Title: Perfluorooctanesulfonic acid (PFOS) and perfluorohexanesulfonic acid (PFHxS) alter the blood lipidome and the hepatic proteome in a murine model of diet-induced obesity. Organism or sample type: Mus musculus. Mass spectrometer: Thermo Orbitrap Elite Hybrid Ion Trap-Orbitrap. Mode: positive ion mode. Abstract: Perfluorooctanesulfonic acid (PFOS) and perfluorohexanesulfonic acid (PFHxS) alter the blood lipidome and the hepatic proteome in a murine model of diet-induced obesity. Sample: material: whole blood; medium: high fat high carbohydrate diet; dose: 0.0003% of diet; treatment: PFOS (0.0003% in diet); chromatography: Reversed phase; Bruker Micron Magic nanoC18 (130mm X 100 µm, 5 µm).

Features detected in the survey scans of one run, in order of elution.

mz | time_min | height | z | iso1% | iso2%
1037.270 | 31.18 | 3.5e3 | 1 | 99 | 81
1261.326 | 31.18 | 1.6e3 | - | - | -
567.095 | 31.18 | 9.6e2 | - | - | -
497.030 | 31.18 | 7.6e2 | - | - | -
815.213 | 31.20 | 4.8e3 | - | - | -
817.211 | 31.20 | 2.2e3 | - | - | -
427.102 | 31.20 | 1.8e3 | - | - | -
744.193 | 31.20 | 7.6e2 | - | - | -
360.244 | 31.20 | 6.3e2 | - | - | -
461.272 | 31.23 | 2.3e3 | - | - | -
456.317 | 31.23 | 7.9e2 | - | - | -
578.102 | 31.23 | 6.0e2 | - | - | -
445.277 | 31.27 | 4.1e3 | 1 | 26 | -
691.157 | 31.27 | 7.5e2 | - | - | -
451.230 | 31.27 | 7.3e2 | - | - | -
469.241 | 31.27 | 6.9e2 | - | - | -
382.044 | 31.31 | 1.3e3 | - | - | -
588.858 | 31.34 | 1.1e3 | 2 | 80 | -
440.322 | 31.34 | 9.3e2 | - | - | -
425.178 | 31.34 | 6.8e2 | - | - | -
443.047 | 31.36 | 8.4e2 | - | - | -
387.199 | 31.40 | 1.8e3 | - | - | -
483.076 | 31.40 | 1.1e3 | - | - | -
593.365 | 31.40 | 7.4e2 | - | - | -
465.246 | 31.40 | 6.8e2 | - | - | -
483.220 | 31.40 | 6.1e2 | - | - | -
406.139 | 31.40 | 6.1e2 | - | - | -
615.139 | 31.42 | 4.4e3 | - | - | -
651.145 | 31.42 | 3.3e3 | - | - | -
413.073 | 31.42 | 3.1e3 | - | - | -
690.159 | 31.42 | 9.8e2 | - | - | -
833.241 | 31.42 | 7.9e2 | - | - | -
427.267 | 31.42 | 6.9e2 | - | - | -
600.115 | 31.45 | 1.3e3 | - | - | -
604.371 | 31.45 | 1.1e3 | - | - | -
599.864 | 31.45 | 1.0e3 | 2 | 69 | -
688.198 | 31.45 | 7.7e2 | - | - | -
850.251 | 31.47 | 6.6e3 | 1 | 73 | 61
1037.270 | 31.47 | 5.8e3 | 1 | 98 | 87
816.214 | 31.47 | 4.2e3 | - | - | -
1073.307 | 31.47 | 3.5e3 | 1 | 89 | -
1072.307 | 31.47 | 3.0e3 | - | - | -
1112.289 | 31.47 | 2.7e3 | 1 | 67 | -
1260.327 | 31.47 | 2.4e3 | - | - | -
1111.289 | 31.47 | 2.2e3 | - | - | -
1187.306 | 31.47 | 2.0e3 | - | - | -
963.251 | 31.47 | 1.9e3 | 1 | 92 | -
1185.308 | 31.47 | 1.8e3 | - | - | -
889.233 | 31.47 | 1.7e3 | 1 | 71 | -
856.206 | 31.47 | 1.6e3 | - | - | -
818.212 | 31.47 | 1.4e3 | - | - | -
1263.325 | 31.47 | 1.2e3 | - | - | -
777.233 | 31.47 | 1.1e3 | - | - | -
557.163 | 31.50 | 9.5e2 | - | - | -
475.019 | 31.50 | 6.1e2 | - | - | -
490.299 | 31.58 | 1.4e3 | - | - | -
455.088 | 31.58 | 6.6e2 | - | - | -
432.072 | 31.63 | 4.4e3 | 1 | 21 | -
389.194 | 31.63 | 6.3e2 | - | - | -
352.145 | 31.63 | 6.2e2 | - | - | -
376.202 | 31.66 | 5.7e3 | 1 | 27 | -
427.092 | 31.66 | 2.2e3 | 1 | 29 | -
557.094 | 31.66 | 1.4e3 | - | - | -
354.197 | 31.66 | 6.4e2 | - | - | -
414.080 | 31.68 | 2.5e3 | - | - | -
449.097 | 31.68 | 1.8e3 | - | - | -
375.214 | 31.68 | 8.9e2 | - | - | -
367.049 | 31.68 | 7.2e2 | - | - | -
558.095 | 31.79 | 7.4e2 | - | - | -
403.231 | 31.79 | 6.3e2 | - | - | -
413.076 | 31.82 | 6.8e3 | - | - | -
601.189 | 31.82 | 5.2e3 | 1 | 30 | -
387.098 | 31.82 | 5.1e3 | 1 | 27 | -
363.214 | 31.82 | 7.3e2 | - | - | -
401.215 | 31.82 | 6.7e2 | - | - | -
501.110 | 31.82 | 6.3e2 | - | - | -
372.319 | 31.82 | 6.2e2 | - | - | -
371.204 | 31.89 | 4.0e3 | 1 | 15 | -
495.157 | 31.89 | 1.1e3 | - | - | -
381.225 | 31.89 | 6.6e2 | - | - | -
539.162 | 31.93 | 6.6e3 | - | - | -
471.183 | 31.93 | 2.7e3 | 1 | 26 | -
493.030 | 31.96 | 1.1e3 | - | - | -
452.870 | 31.98 | 4.5e3 | - | - | -
454.867 | 31.98 | 3.4e3 | - | - | -
450.873 | 31.98 | 2.0e3 | - | - | -
456.864 | 31.98 | 1.9e3 | - | - | -
436.879 | 31.98 | 1.5e3 | - | - | -
374.102 | 31.98 | 1.1e3 | - | - | -
511.251 | 31.98 | 9.2e2 | - | - | -
405.225 | 31.98 | 6.9e2 | - | - | -
451.230 | 31.98 | 6.6e2 | - | - | -
382.259 | 31.98 | 6.4e2 | - | - | -
358.070 | 32.02 | 3.2e3 | - | - | -
401.178 | 32.02 | 9.0e2 | - | - | -
372.319 | 32.02 | 7.1e2 | - | - | -
560.400 | 32.06 | 1.0e3 | - | - | -
505.298 | 32.06 | 8.1e2 | - | - | -
459.257 | 32.06 | 7.8e2 | - | - | -
479.227 | 32.06 | 7.8e2 | - | - | -
543.100 | 32.06 | 7.4e2 | - | - | -
416.226 | 32.06 | 7.1e2 | - | - | -
370.192 | 32.06 | 6.3e2 | - | - | -
540.158 | 32.11 | 2.8e3 | - | - | -
614.178 | 32.11 | 1.9e3 | - | - | -
481.155 | 32.11 | 1.6e3 | - | - | -
670.174 | 32.11 | 1.3e3 | - | - | -
575.192 | 32.11 | 1.2e3 | - | - | -
536.530 | 32.11 | 7.6e2 | - | - | -
383.272 | 32.11 | 6.4e2 | - | - | -
513.267 | 32.11 | 6.2e2 | - | - | -
471.095 | 32.16 | 1.8e3 | - | - | -
413.058 | 32.16 | 1.4e3 | - | - | -
425.251 | 32.16 | 7.3e2 | - | - | -
428.891 | 32.21 | 6.1e3 | - | - | -
504.119 | 32.21 | 5.7e3 | 1 | 36 | -
469.329 | 32.21 | 3.3e3 | 1 | 27 | -
361.198 | 32.21 | 2.5e3 | 1 | 33 | -
653.333 | 32.21 | 1.9e3 | 1 | 44 | -
565.356 | 32.21 | 1.3e3 | - | - | -
431.891 | 32.21 | 1.3e3 | - | - | -
435.235 | 32.21 | 9.6e2 | - | - | -
395.304 | 32.21 | 9.3e2 | - | - | -
560.871 | 32.21 | 8.7e2 | - | - | -
508.083 | 32.21 | 6.1e2 | - | - | -
431.091 | 32.23 | 5.4e3 | - | - | -
417.040 | 32.23 | 1.1e3 | - | - | -
469.204 | 32.23 | 6.2e2 | - | - | -
359.102 | 32.25 | 9.8e2 | - | - | -
395.204 | 32.28 | 3.0e3 | - | - | -
387.235 | 32.28 | 1.3e3 | - | - | -
617.136 | 32.28 | 1.3e3 | - | - | -
527.210 | 32.30 | 1.2e3 | - | - | -
437.235 | 32.30 | 6.3e2 | - | - | -
465.246 | 32.33 | 7.8e2 | - | - | -
615.178 | 32.33 | 6.8e2 | - | - | -
495.220 | 32.33 | 6.8e2 | - | - | -
356.279 | 32.35 | 1.1e3 | - | - | -
432.070 | 32.35 | 9.6e2 | - | - | -
407.168 | 32.35 | 8.3e2 | - | - | -
420.319 | 32.35 | 8.2e2 | - | - | -
655.121 | 32.35 | 7.1e2 | - | - | -
399.251 | 32.35 | 6.5e2 | - | - | -
438.239 | 32.35 | 6.4e2 | - | - | -
396.208 | 32.35 | 6.2e2 | - | - | -
353.121 | 32.35 | 6.2e2 | - | - | -
625.236 | 32.35 | 6.1e2 | - | - | -
447.123 | 32.40 | 5.8e3 | - | - | -
383.167 | 32.40 | 2.3e3 | - | - | -
394.018 | 32.40 | 7.9e2 | - | - | -
1039.268 | 32.43 | 2.1e3 | - | - | -
963.251 | 32.43 | 1.2e3 | - | - | -
889.232 | 32.43 | 1.1e3 | - | - | -
1072.307 | 32.43 | 8.3e2 | - | - | -
495.256 | 32.43 | 7.4e2 | - | - | -
690.159 | 32.43 | 6.0e2 | - | - | -
389.251 | 32.45 | 5.3e3 | 1 | 17 | -
421.329 | 32.45 | 2.1e3 | - | - | -
455.313 | 32.45 | 1.3e3 | - | - | -
566.071 | 32.45 | 9.7e2 | - | - | -
455.189 | 32.45 | 8.7e2 | - | - | -
379.136 | 32.45 | 7.3e2 | - | - | -
378.197 | 32.45 | 6.4e2 | - | - | -
497.236 | 32.49 | 9.5e2 | - | - | -
397.042 | 32.49 | 6.1e2 | - | - | -
453.209 | 32.56 | 1.4e3 | - | - | -
394.082 | 32.56 | 1.2e3 | - | - | -
434.082 | 32.56 | 8.9e2 | - | - | -
732.930 | 32.56 | 7.6e2 | - | - | -
385.220 | 32.56 | 7.6e2 | - | - | -
463.230 | 32.56 | 7.1e2 | - | - | -
403.305 | 32.56 | 6.2e2 | - | - | -
1037.269 | 32.60 | 3.4e3 | 1 | 91 | -
385.235 | 32.60 | 1.8e3 | - | - | -
411.199 | 32.60 | 1.5e3 | - | - | -
381.152 | 32.60 | 1.4e3 | - | - | -
395.062 | 32.60 | 1.2e3 | - | - | -
744.193 | 32.60 | 7.9e2 | - | - | -
705.210 | 32.62 | 6.2e2 | - | - | -
422.332 | 32.62 | 6.0e2 | - | - | -
441.210 | 32.67 | 5.4e3 | 1 | 24 | -
350.987 | 32.67 | 2.6e3 | - | - | -
442.301 | 32.67 | 2.6e3 | - | - | -
357.203 | 32.67 | 2.5e3 | 1 | 27 | -
395.080 | 32.67 | 1.3e3 | - | - | -
381.261 | 32.67 | 9.2e2 | - | - | -
413.178 | 32.67 | 8.6e2 | - | - | -
353.981 | 32.67 | 6.2e2 | - | - | -
431.091 | 32.71 | 5.1e3 | - | - | -
409.115 | 32.71 | 2.1e3 | - | - | -
401.178 | 32.71 | 9.3e2 | - | - | -
366.160 | 32.71 | 7.8e2 | - | - | -
477.035 | 32.71 | 6.4e2 | - | - | -
365.136 | 32.74 | 2.8e3 | 1 | 26 | -
433.089 | 32.74 | 1.2e3 | - | - | -
542.210 | 32.74 | 7.6e2 | - | - | -
351.255 | 32.74 | 7.3e2 | - | - | -
688.198 | 32.74 | 6.1e2 | - | - | -
383.272 | 32.76 | 1.0e3 | - | - | -
427.282 | 32.76 | 8.3e2 | - | - | -
566.308 | 32.76 | 7.5e2 | - | - | -
439.194 | 32.79 | 1.4e3 | - | - | -
637.093 | 32.79 | 7.2e2 | - | - | -
380.298 | 32.79 | 6.3e2 | - | - | -
479.124 | 32.82 | 1.8e3 | - | - | -
351.086 | 32.82 | 1.4e3 | - | - | -
382.192 | 32.82 | 1.1e3 | - | - | -
483.133 | 32.82 | 9.0e2 | - | - | -
375.246 | 32.82 | 7.4e2 | - | - | -
359.146 | 32.86 | 9.1e2 | - | - | -
364.267 | 32.86 | 7.3e2 | - | - | -
359.183 | 32.86 | 6.6e2 | - | - | -
437.251 | 32.88 | 7.2e2 | - | - | -
353.121 | 32.88 | 6.7e2 | - | - | -
427.230 | 32.91 | 2.4e3 | - | - | -
453.246 | 32.91 | 7.0e2 | - | - | -
403.173 | 32.91 | 6.6e2 | - | - | -
417.246 | 32.93 | 3.4e3 | - | - | -
544.117 | 32.93 | 1.5e3 | - | - | -
367.049 | 32.93 | 8.5e2 | - | - | -
442.213 | 32.93 | 7.8e2 | - | - | -
469.241 | 32.93 | 7.7e2 | - | - | -
427.092 | 32.93 | 7.2e2 | - | - | -
471.078 | 32.93 | 7.2e2 | - | - | -
500.379 | 32.99 | 4.2e3 | 1 | 28 | -
483.353 | 32.99 | 3.7e3 | 1 | 32 | -
421.183 | 32.99 | 1.2e3 | - | - | -
761.219 | 32.99 | 1.1e3 | - | - | -
653.143 | 32.99 | 7.6e2 | - | - | -
483.220 | 32.99 | 7.6e2 | - | - | -
421.233 | 32.99 | 7.4e2 | - | - | -
363.141 | 33.04 | 3.4e3 | - | - | -
391.209 | 33.04 | 2.9e3 | - | - | -
357.188 | 33.04 | 1.9e3 | - | - | -
1037.269 | 33.04 | 1.9e3 | 1 | 79 | 79
528.988 | 33.04 | 1.3e3 | - | - | -
481.241 | 33.04 | 1.1e3 | - | - | -
482.154 | 33.04 | 1.0e3 | - | - | -
423.163 | 33.04 | 1.0e3 | - | - | -
451.194 | 33.04 | 9.5e2 | - | - | -
433.065 | 33.04 | 9.1e2 | - | - | -
382.259 | 33.04 | 8.7e2 | - | - | -
513.267 | 33.04 | 7.7e2 | - | - | -
509.235 | 33.04 | 7.3e2 | - | - | -
412.257 | 33.04 | 7.0e2 | - | - | -
469.204 | 33.04 | 7.0e2 | - | - | -
358.071 | 33.07 | 4.7e3 | - | - | -
365.157 | 33.07 | 4.7e3 | - | - | -
381.188 | 33.07 | 4.2e3 | - | - | -
462.069 | 33.07 | 3.4e3 | 1 | 25 | -
351.142 | 33.07 | 3.4e3 | - | - | -
409.220 | 33.07 | 3.1e3 | - | - | -
437.214 | 33.07 | 1.5e3 | - | - | -
443.225 | 33.07 | 1.4e3 | - | - | -
366.197 | 33.07 | 1.3e3 | - | - | -
495.256 | 33.07 | 1.0e3 | - | - | -
437.178 | 33.07 | 9.4e2 | - | - | -
385.154 | 33.07 | 9.2e2 | - | - | -
398.308 | 33.07 | 8.7e2 | - | - | -
471.220 | 33.07 | 8.0e2 | - | - | -
415.194 | 33.07 | 7.9e2 | - | - | -
385.005 | 33.07 | 7.3e2 | - | - | -
385.183 | 33.12 | 2.7e3 | - | - | -
397.096 | 33.12 | 1.0e3 | - | - | -
499.251 | 33.12 | 9.9e2 | - | - | -
367.106 | 33.12 | 9.4e2 | - | - | -
425.251 | 33.12 | 9.3e2 | - | - | -
353.194 | 33.16 | 3.4e3 | - | - | -
356.298 | 33.16 | 8.1e2 | - | - | -
409.084 | 33.16 | 7.9e2 | - | - | -
497.272 | 33.16 | 7.4e2 | - | - | -
541.207 | 33.18 | 2.3e3 | - | - | -
353.100 | 33.18 | 1.9e3 | - | - | -
467.225 | 33.18 | 1.1e3 | - | - | -
393.152 | 33.18 | 9.6e2 | - | - | -
459.220 | 33.18 | 9.4e2 | - | - | -
511.251 | 33.18 | 8.9e2 | - | - | -
361.235 | 33.18 | 8.9e2 | - | - | -
365.193 | 33.22 | 6.6e3 | - | - | -
393.188 | 33.22 | 2.3e3 | - | - | -
399.199 | 33.22 | 1.2e3 | - | - | -
384.080 | 33.22 | 1.1e3 | - | - | -
465.246 | 33.22 | 8.6e2 | - | - | -
493.013 | 33.22 | 7.8e2 | - | - | -
497.343 | 33.22 | 7.2e2 | - | - | -
459.078 | 33.26 | 2.1e3 | - | - | -
423.199 | 33.26 | 2.0e3 | - | - | -
377.157 | 33.26 | 1.9e3 | - | - | -
485.144 | 33.26 | 1.8e3 | - | - | -
426.218 | 33.26 | 1.3e3 | - | - | -
451.230 | 33.26 | 1.1e3 | - | - | -
705.211 | 33.26 | 1.0e3 | - | - | -
465.209 | 33.26 | 7.9e2 | - | - | -
394.018 | 33.33 | 1.5e3 | - | - | -
395.131 | 33.33 | 1.3e3 | - | - | -
409.121 | 33.37 | 6.2e3 | - | - | -
409.184 | 33.37 | 1.4e3 | - | - | -
407.168 | 33.37 | 1.2e3 | - | - | -
557.173 | 33.37 | 9.9e2 | - | - | -
479.227 | 33.37 | 9.8e2 | - | - | -
437.235 | 33.37 | 8.7e2 | - | - | -
449.251 | 33.37 | 7.6e2 | - | - | -
401.000 | 33.39 | 4.3e3 | - | - | -
350.166 | 33.39 | 2.0e3 | - | - | -
381.022 | 33.39 | 1.9e3 | - | - | -
359.183 | 33.39 | 1.3e3 | - | - | -
519.314 | 33.39 | 1.1e3 | - | - | -
361.008 | 33.39 | 1.0e3 | - | - | -
435.199 | 33.39 | 9.8e2 | - | - | -
470.332 | 33.39 | 9.5e2 | - | - | -
535.076 | 33.39 | 7.6e2 | - | - | -
454.187 | 33.47 | 7.4e3 | 1 | 15 | -
367.209 | 33.47 | 3.2e3 | - | - | -
419.315 | 33.47 | 2.1e3 | - | - | -
401.214 | 33.47 | 2.1e3 | - | - | -
421.220 | 33.47 | 1.9e3 | - | - | -
368.262 | 33.47 | 1.4e3 | - | - | -
447.346 | 33.47 | 1.3e3 | - | - | -
391.278 | 33.47 | 1.2e3 | - | - | -
353.212 | 33.47 | 1.1e3 | - | - | -
395.304 | 33.47 | 1.0e3 | - | - | -
425.178 | 33.47 | 8.6e2 | - | - | -
367.173 | 33.52 | 4.3e3 | 1 | 24 | -
350.251 | 33.52 | 4.2e3 | - | - | -
379.173 | 33.52 | 3.6e3 | - | - | -
426.291 | 33.52 | 3.4e3 | - | - | -
407.204 | 33.52 | 3.1e3 | - | - | -
379.209 | 33.52 | 2.3e3 | - | - | -
391.173 | 33.52 | 1.7e3 | - | - | -
352.239 | 33.52 | 1.5e3 | - | - | -
381.225 | 33.52 | 1.2e3 | - | - | -
393.210 | 33.52 | 1.2e3 | - | - | -
427.068 | 33.52 | 1.2e3 | - | - | -
631.191 | 33.52 | 1.2e3 | - | - | -
483.256 | 33.52 | 1.0e3 | - | - | -
367.049 | 33.52 | 1.0e3 | - | - | -
419.204 | 33.52 | 9.3e2 | - | - | -
377.193 | 33.54 | 3.4e3 | - | - | -
361.162 | 33.54 | 2.3e3 | - | - | -
397.082 | 33.54 | 2.2e3 | - | - | -
377.262 | 33.54 | 1.7e3 | - | - | -
455.087 | 33.54 | 1.6e3 | - | - | -
369.152 | 33.54 | 1.4e3 | - | - | -
425.233 | 33.54 | 8.9e2 | - | - | -
363.178 | 33.57 | 6.3e3 | 1 | 25 | -
361.031 | 33.57 | 2.4e3 | - | - | -
393.225 | 33.57 | 2.2e3 | - | - | -
426.306 | 33.57 | 1.6e3 | - | - | -
398.309 | 33.57 | 1.2e3 | - | - | -
497.236 | 33.57 | 1.1e3 | - | - | -
465.245 | 33.57 | 1.0e3 | - | - | -
477.213 | 33.60 | 4.0e3 | - | - | -
354.283 | 33.60 | 1.8e3 | - | - | -
409.280 | 33.60 | 1.6e3 | - | - | -
351.086 | 33.60 | 1.4e3 | - | - | -
479.189 | 33.60 | 1.4e3 | - | - | -
397.288 | 33.60 | 1.1e3 | - | - | -
433.089 | 33.60 | 1.0e3 | - | - | -
498.363 | 33.60 | 1.0e3 | - | - | -
373.198 | 33.60 | 1.0e3 | - | - | -
351.255 | 33.60 | 8.6e2 | - | - | -
427.247 | 33.60 | 7.1e2 | - | - | -
503.318 | 33.66 | 4.5e3 | 1 | 30 | -
567.047 | 33.66 | 4.0e3 | 1 | 38 | -
409.239 | 33.66 | 2.7e3 | - | - | -
366.282 | 33.66 | 2.3e3 | - | - | -
423.235 | 33.66 | 1.7e3 | - | - | -
433.065 | 33.66 | 1.1e3 | - | - | -
395.240 | 33.66 | 1.0e3 | - | - | -
378.282 | 33.66 | 9.9e2 | - | - | -
564.089 | 33.66 | 9.2e2 | - | - | -
389.262 | 33.66 | 8.9e2 | - | - | -
425.252 | 33.66 | 8.6e2 | - | - | -
541.051 | 33.66 | 7.6e2 | - | - | -
375.178 | 33.68 | 3.1e3 | - | - | -
385.220 | 33.68 | 1.2e3 | - | - | -
369.086 | 33.68 | 7.9e2 | - | - | -
503.134 | 33.70 | 6.1e3 | 1 | 31 | -
401.036 | 33.70 | 2.3e3 | - | - | -
405.188 | 33.70 | 1.9e3 | - | - | -
369.125 | 33.70 | 1.8e3 | - | - | -
359.204 | 33.70 | 1.5e3 | - | - | -
471.130 | 33.70 | 9.4e2 | - | - | -
475.018 | 33.75 | 4.2e3 | 1 | 30 | 21
397.183 | 33.75 | 2.3e3 | - | - | -
445.240 | 33.75 | 2.3e3 | - | - | -
369.225 | 33.75 | 1.7e3 | - | - | -
394.018 | 33.75 | 1.6e3 | - | - | -
396.275 | 33.75 | 1.3e3 | - | - | -
380.262 | 33.75 | 9.8e2 | - | - | -
376.259 | 33.75 | 6.9e2 | - | - | -
371.316 | 33.79 | 6.3e3 | 1 | 22 | -
411.254 | 33.79 | 3.5e3 | - | - | -
415.232 | 33.79 | 2.6e3 | - | - | -
365.058 | 33.79 | 1.7e3 | - | - | -
363.016 | 33.79 | 1.2e3 | - | - | -
395.272 | 33.79 | 9.6e2 | - | - | -
379.137 | 33.79 | 7.5e2 | - | - | -
359.070 | 33.82 | 2.6e3 | - | - | -
397.221 | 33.82 | 1.5e3 | - | - | -
